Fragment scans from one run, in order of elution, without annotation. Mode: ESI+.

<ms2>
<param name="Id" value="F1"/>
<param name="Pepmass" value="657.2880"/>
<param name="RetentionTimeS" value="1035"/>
<peak_mz>385.221 445.066 481.259 482.270 483.264 497.145 565.149 582.724 609.302 657.292</peak_mz>
<ab>9 10 100 27 12 11 11 9 10 93</ab>
</ms2>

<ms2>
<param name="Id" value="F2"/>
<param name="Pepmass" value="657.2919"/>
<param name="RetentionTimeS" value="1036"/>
<peak_mz>396.173 481.261 482.264 483.271 517.904 521.793 553.769 560.300 655.086 657.296</peak_mz>
<ab>6 100 39 10 6 7 6 7 6 73</ab>
</ms2>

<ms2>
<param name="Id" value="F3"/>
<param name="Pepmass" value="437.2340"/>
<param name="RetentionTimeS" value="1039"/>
<peak_mz>314.852 342.857 350.879 360.862 368.898 378.872 386.891 396.886 414.884 437.237</peak_mz>
<ab>10 18 15 14 10 29 10 15 10 100</ab>
</ms2>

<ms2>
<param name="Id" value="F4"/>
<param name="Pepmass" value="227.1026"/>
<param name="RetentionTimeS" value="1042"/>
<peak_mz>104.957 138.962 145.018 166.960 174.984 184.968 189.041 200.948 207.058 227.104</peak_mz>
<ab>19 36 15 24 17 66 16 23 15 100</ab>
</ms2>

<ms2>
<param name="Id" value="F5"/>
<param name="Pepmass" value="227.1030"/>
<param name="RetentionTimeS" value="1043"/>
<peak_mz>139.050 145.018 152.062 166.961 174.988 184.970 189.043 191.939 205.093 227.104</peak_mz>
<ab>7 8 5 8 5 5 6 6 5 100</ab>
</ms2>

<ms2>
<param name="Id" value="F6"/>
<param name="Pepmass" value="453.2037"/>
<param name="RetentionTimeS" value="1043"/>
<peak_mz>309.117 330.161 333.881 347.343 395.826 398.850 414.852 428.846 432.863 453.209</peak_mz>
<ab>7 9 7 7 11 9 18 10 12 100</ab>
</ms2>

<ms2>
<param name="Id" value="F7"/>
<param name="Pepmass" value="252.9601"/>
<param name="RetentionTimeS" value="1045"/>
<peak_mz>198.926 205.915 214.921 216.941 221.934 226.931 230.936 234.949 236.952 252.960</peak_mz>
<ab>42 17 23 50 15 14 14 100 17 13</ab>
</ms2>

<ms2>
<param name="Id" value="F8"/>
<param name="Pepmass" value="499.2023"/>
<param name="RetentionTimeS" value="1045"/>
<peak_mz>189.041 207.055 233.069 277.095 321.121 365.145 374.188 453.202 454.202 455.202</peak_mz>
<ab>16 19 32 27 13 17 13 100 18 13</ab>
</ms2>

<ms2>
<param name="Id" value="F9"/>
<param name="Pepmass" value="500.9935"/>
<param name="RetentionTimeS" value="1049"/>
<peak_mz>181.101 321.120 378.171 378.461 396.844 409.172 437.241 453.196 454.208 464.804</peak_mz>
<ab>14 11 16 10 11 11 24 100 16 11</ab>
</ms2>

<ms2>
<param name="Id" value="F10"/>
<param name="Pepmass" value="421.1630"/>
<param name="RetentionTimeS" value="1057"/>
<peak_mz>319.157 326.875 359.215 359.884 361.880 363.167 398.854 401.881 417.465 421.168</peak_mz>
<ab>10 15 10 17 10 19 13 10 10 100</ab>
</ms2>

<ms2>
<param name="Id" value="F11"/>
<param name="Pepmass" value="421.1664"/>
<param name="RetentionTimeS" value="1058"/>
<peak_mz>305.157 320.889 329.893 345.159 363.162 364.163 368.886 373.350 396.854 421.169</peak_mz>
<ab>22 7 7 8 66 20 8 7 7 100</ab>
</ms2>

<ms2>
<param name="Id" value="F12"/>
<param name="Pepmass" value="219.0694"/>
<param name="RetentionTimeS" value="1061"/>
<peak_mz>120.020 139.053 159.038 161.068 168.055 181.060 190.069 199.092 200.927 219.072</peak_mz>
<ab>14 20 11 16 16 16 39 9 9 100</ab>
</ms2>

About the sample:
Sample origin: Homo sapiens
Instrument: maXis
Study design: Metabolomics of human cystic fibrosis lung tissue samples analysed by mass spectrometry.
This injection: material: lung tissue; clinical group: cystic fibrosis; method: maXis instrument
Project: CysticFibrosis LungTissue
Tags: Cysticn Fibrosis, lung
Accession: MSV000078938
